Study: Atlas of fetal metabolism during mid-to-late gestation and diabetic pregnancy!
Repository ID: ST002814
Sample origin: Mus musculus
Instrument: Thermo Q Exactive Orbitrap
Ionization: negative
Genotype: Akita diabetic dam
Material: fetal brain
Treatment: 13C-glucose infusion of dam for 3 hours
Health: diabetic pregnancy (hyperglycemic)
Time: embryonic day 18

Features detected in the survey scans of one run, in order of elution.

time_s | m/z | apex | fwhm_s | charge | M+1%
98 | 283.3181 | 1.1e5 | 15 | - | -
98 | 524.2979 | 1.1e5 | 24 | - | -
98 | 344.2800 | 1.1e5 | 18 | - | -
98 | 359.1446 | 9.3e4 | 24 | - | -
98 | 88.0599 | 8.4e4 | 24 | - | -
98 | 307.2752 | 7.7e4 | 21 | - | -
98 | 91.2874 | 6.5e4 | 21 | - | -
98 | 789.5759 | 6.2e4 | 21 | - | -
98 | 252.2325 | 5.6e4 | 24 | - | -
98 | 403.1884 | 5.3e4 | 18 | - | -
101 | 276.2327 | 2.5e5 | 27 | - | -
101 | 340.2483 | 2.4e5 | 30 | 1 | 29
101 | 280.2030 | 1.8e5 | 30 | - | -
101 | 412.1881 | 1.8e5 | 24 | - | -
101 | 385.1654 | 1.6e5 | 18 | - | -
101 | 287.1858 | 1.6e5 | 15 | - | -
101 | 341.2798 | 1.5e5 | 30 | - | -
101 | 280.2264 | 1.4e5 | 21 | - | -
101 | 183.0275 | 1.3e5 | 36 | - | -
101 | 250.0749 | 1.2e5 | 15 | - | -
101 | 293.1760 | 1.1e5 | 30 | - | -
101 | 253.1440 | 1.1e5 | 18 | - | -
101 | 763.5588 | 1.0e5 | 33 | - | -
101 | 267.1153 | 1.0e5 | 9 | - | -
101 | 278.1284 | 9.9e4 | 27 | - | -
101 | 280.1944 | 9.3e4 | 36 | - | -
101 | 313.2378 | 9.1e4 | 24 | - | -
101 | 213.1486 | 8.0e4 | 15 | - | -
104 | 198.1853 | 2.3e5 | 18 | - | -
104 | 280.2892 | 2.1e5 | 21 | - | -
104 | 280.2341 | 2.0e5 | 24 | - | -
104 | 478.2923 | 2.0e5 | 21 | 1 | 27
104 | 155.1064 | 1.4e5 | 18 | - | -
104 | 290.2117 | 1.1e5 | 18 | - | -
104 | 329.2329 | 1.0e5 | 18 | - | -
104 | 210.1489 | 1.0e5 | 18 | - | -
104 | 462.2984 | 1.0e5 | 18 | - | -
104 | 287.2222 | 9.7e4 | 15 | - | -
104 | 330.2642 | 8.8e4 | 15 | - | -
104 | 464.3139 | 8.5e4 | 21 | - | -
104 | 273.1702 | 7.5e4 | 21 | - | -
104 | 289.1656 | 7.0e4 | 15 | - | -
104 | 305.2227 | 6.9e4 | 15 | - | -
104 | 485.2137 | 6.9e4 | 15 | - | -
104 | 163.1116 | 5.9e4 | 15 | - | -
104 | 255.2066 | 5.3e4 | 15 | - | -
107 | 436.2822 | 2.0e5 | 21 | - | -
107 | 599.3191 | 1.8e5 | 21 | - | -
107 | 500.2766 | 1.5e5 | 24 | - | -
107 | 306.2066 | 1.4e5 | 18 | - | -
107 | 409.2351 | 1.3e5 | 21 | - | -
107 | 528.2926 | 1.3e5 | 18 | - | -
107 | 184.1332 | 1.1e5 | 18 | - | -
107 | 381.2025 | 7.1e4 | 33 | - | -
107 | 244.1182 | 6.5e4 | 18 | - | -
107 | 619.2867 | 6.3e4 | 15 | - | -
107 | 364.2252 | 6.2e4 | 15 | - | -
107 | 435.2508 | 4.6e4 | 15 | - | -
107 | 342.2277 | 4.4e4 | 15 | - | -
107 | 227.1281 | 3.7e4 | 27 | - | -
110 | 554.3076 | 1.6e5 | 24 | - | -
110 | 148.9512 | 1.4e5 | 18 | - | -
110 | 182.8967 | 1.4e5 | 62 | - | -
110 | 163.0751 | 1.1e5 | 12 | - | -
110 | 324.2176 | 8.9e4 | 24 | - | -
110 | 580.3243 | 5.3e4 | 12 | - | -
110 | 277.1557 | 4.8e4 | 12 | - | -
110 | 208.1333 | 4.8e4 | 21 | - | -
110 | 184.8938 | 4.8e4 | 59 | - | -
110 | 99.0437 | 3.8e4 | 24 | - | -
113 | 242.1755 | 2.4e5 | 12 | - | -
113 | 285.2064 | 1.6e5 | 21 | - | -
113 | 246.0799 | 1.4e5 | 18 | - | -
113 | 465.1434 | 9.4e4 | 12 | - | -
113 | 725.4651 | 9.3e4 | 12 | - | -
113 | 182.9715 | 8.4e4 | 395 | - | -
113 | 240.1598 | 6.9e4 | 18 | - | -
113 | 344.2433 | 5.0e4 | 15 | - | -
113 | 213.0765 | 4.5e4 | 27 | - | -
113 | 200.0919 | 3.5e4 | 24 | - | -
116 | 917.4762 | 2.2e5 | 21 | 2 | 97
116 | 514.2832 | 1.8e5 | 15 | - | -
116 | 186.1489 | 1.7e5 | 12 | - | -
116 | 903.4616 | 1.5e5 | 15 | 2 | 103
116 | 145.0857 | 1.4e5 | 9 | - | -
116 | 222.0432 | 1.3e5 | 9 | - | -
116 | 916.4694 | 1.2e5 | 15 | 2 | 90
116 | 171.1015 | 1.2e5 | 24 | - | -
116 | 164.9768 | 1.0e5 | 12 | - | -
116 | 115.0022 | 9.8e4 | 22 | - | -
116 | 173.1172 | 9.2e4 | 18 | - | -
116 | 228.1598 | 9.0e4 | 9 | - | -
116 | 213.1124 | 7.3e4 | 21 | - | -
116 | 159.1014 | 6.7e4 | 15 | - | -
116 | 187.1327 | 6.3e4 | 24 | - | -
116 | 201.1121 | 5.1e4 | 46 | - | -
116 | 145.1220 | 5.0e4 | 15 | - | -
116 | 377.2670 | 4.9e4 | 21 | - | -
116 | 141.0907 | 4.7e4 | 18 | - | -
116 | 257.1388 | 4.5e4 | 12 | - | -
116 | 224.1284 | 4.3e4 | 18 | - | -
116 | 156.1016 | 4.2e4 | 24 | - | -
116 | 198.1490 | 4.0e4 | 12 | - | -
116 | 169.0858 | 3.9e4 | 34 | - | -
119 | 189.1121 | 2.0e5 | 12 | - | -
119 | 163.0153 | 2.0e5 | 9 | - | -
119 | 229.1549 | 1.5e5 | 9 | - | -
119 | 183.1015 | 1.1e5 | 18 | - | -
119 | 214.1438 | 1.1e5 | 9 | - | -
119 | 175.0963 | 1.1e5 | 9 | - | -
119 | 157.0857 | 8.4e4 | 21 | - | -
119 | 218.0483 | 8.3e4 | 15 | - | -
119 | 233.1021 | 7.3e4 | 15 | - | -
119 | 227.0918 | 6.8e4 | 15 | - | -
119 | 216.1232 | 6.5e4 | 19 | - | -
119 | 133.0047 | 6.2e4 | 9 | - | -
119 | 187.0964 | 5.9e4 | 21 | - | -
119 | 215.0916 | 5.1e4 | 28 | - | -
119 | 152.0703 | 5.0e4 | 9 | - | -
119 | 127.0751 | 4.9e4 | 18 | - | -
119 | 185.0806 | 4.8e4 | 43 | - | -
119 | 184.0968 | 4.3e4 | 12 | - | -
119 | 93.0332 | 3.5e4 | 295 | - | -
122 | 200.1282 | 1.5e5 | 19 | - | -
122 | 254.6971 | 1.5e5 | 9 | - | -
122 | 159.0650 | 7.7e4 | 44 | - | -
122 | 242.1392 | 7.5e4 | 15 | - | -
122 | 173.0807 | 5.7e4 | 50 | - | -
122 | 226.1077 | 5.0e4 | 46 | - | -
122 | 299.1130 | 4.0e4 | 16 | - | -
125 | 165.0545 | 1.2e5 | 25 | - | -
125 | 223.0741 | 4.8e4 | 28 | - | -
125 | 156.0653 | 3.8e4 | 57 | - | -
125 | 310.1290 | 3.3e4 | 28 | - | -
125 | 137.0230 | 2.9e4 | 25 | - | -
125 | 189.0755 | 2.2e4 | 109 | - | -
128 | 145.0493 | 8.9e4 | 57 | - | -
128 | 172.9901 | 8.3e4 | 19 | - | -
128 | 118.0495 | 4.1e4 | 77 | - | -
128 | 160.0425 | 3.2e4 | 38 | - | -
128 | 208.0276 | 2.3e4 | 25 | - | -
128 | 144.1017 | 2.3e4 | 28 | - | -
132 | 665.3000 | 1.4e5 | 19 | 1 | 42
132 | 191.1017 | 7.0e4 | 35 | - | -
132 | 214.9871 | 3.7e4 | 19 | - | -
132 | 569.2634 | 2.7e4 | 31 | - | -
132 | 182.9464 | 2.2e4 | 48 | - | -
132 | 349.1162 | 1.8e4 | 13 | - | -
132 | 78.9572 | 1.7e4 | 16 | - | -
132 | 271.0751 | 1.6e4 | 32 | - | -
135 | 115.0386 | 1.6e5 | 38 | - | -
135 | 91.0207 | 1.3e5 | 35 | - | -
135 | 242.0065 | 8.8e4 | 19 | - | -
135 | 206.0213 | 5.4e4 | 22 | - | -
135 | 171.1126 | 4.8e4 | 29 | - | -
135 | 280.2148 | 3.6e4 | 29 | - | -
135 | 102.0627 | 3.0e4 | 58 | - | -
135 | 161.1170 | 2.4e4 | 19 | - | -
135 | 182.9793 | 1.9e4 | 54 | - | -
135 | 166.0595 | 1.8e4 | 64 | - | -
138 | 186.1124 | 1.7e5 | 54 | - | -
138 | 178.0498 | 1.1e5 | 41 | - | -
138 | 126.0005 | 6.1e4 | 35 | - | -
138 | 113.0230 | 4.9e4 | 54 | - | -
138 | 185.0442 | 2.1e4 | 84 | - | -
141 | 296.0815 | 1.2e5 | 35 | 1 | 13
141 | 201.1235 | 3.7e4 | 51 | - | -
141 | 200.0378 | 3.5e4 | 41 | - | -
141 | 182.9289 | 2.8e4 | 35 | - | -
141 | 249.0875 | 2.6e4 | 28 | - | -
144 | 158.0809 | 9.8e4 | 51 | - | -
144 | 115.0022 | 6.5e4 | 16 | - | -
144 | 149.0263 | 5.5e4 | 38 | - | -
144 | 139.0057 | 3.8e4 | 102 | - | -
144 | 120.9927 | 3.3e4 | 22 | - | -
144 | 220.1460 | 2.0e4 | 119 | - | -
144 | 160.0238 | 1.4e4 | 113 | - | -
147 | 127.0499 | 4.0e4 | 35 | - | -
147 | 275.1031 | 3.8e4 | 38 | - | -
147 | 188.0339 | 3.2e4 | 38 | - | -
147 | 116.0703 | 2.0e4 | 122 | - | -
147 | 187.1155 | 1.4e4 | 44 | - | -
150 | 188.9852 | 1.8e5 | 16 | - | -
150 | 304.0779 | 8.7e4 | 32 | 1 | 14
150 | 277.0592 | 6.7e4 | 28 | - | -
150 | 727.3715 | 4.7e4 | 22 | 1 | 49
150 | 411.1876 | 3.9e4 | 32 | - | -
150 | 166.0456 | 2.0e4 | 38 | - | -
150 | 121.0327 | 1.9e4 | 29 | - | -
150 | 121.0236 | 1.9e4 | 32 | - | -
150 | 285.0723 | 1.8e4 | 29 | - | -
150 | 121.0245 | 1.2e4 | 26 | - | -
154 | 121.0393 | 2.2e5 | 26 | 1 | 7
154 | 183.0295 | 1.0e5 | 22 | - | -
154 | 130.9298 | 5.4e4 | 39 | - | -
154 | 182.9338 | 5.4e4 | 16 | - | -
154 | 257.0772 | 4.7e4 | 32 | - | -
154 | 121.0636 | 2.9e4 | 29 | - | -
154 | 132.8665 | 2.4e4 | 35 | - | -
154 | 166.0605 | 2.1e4 | 81 | - | -
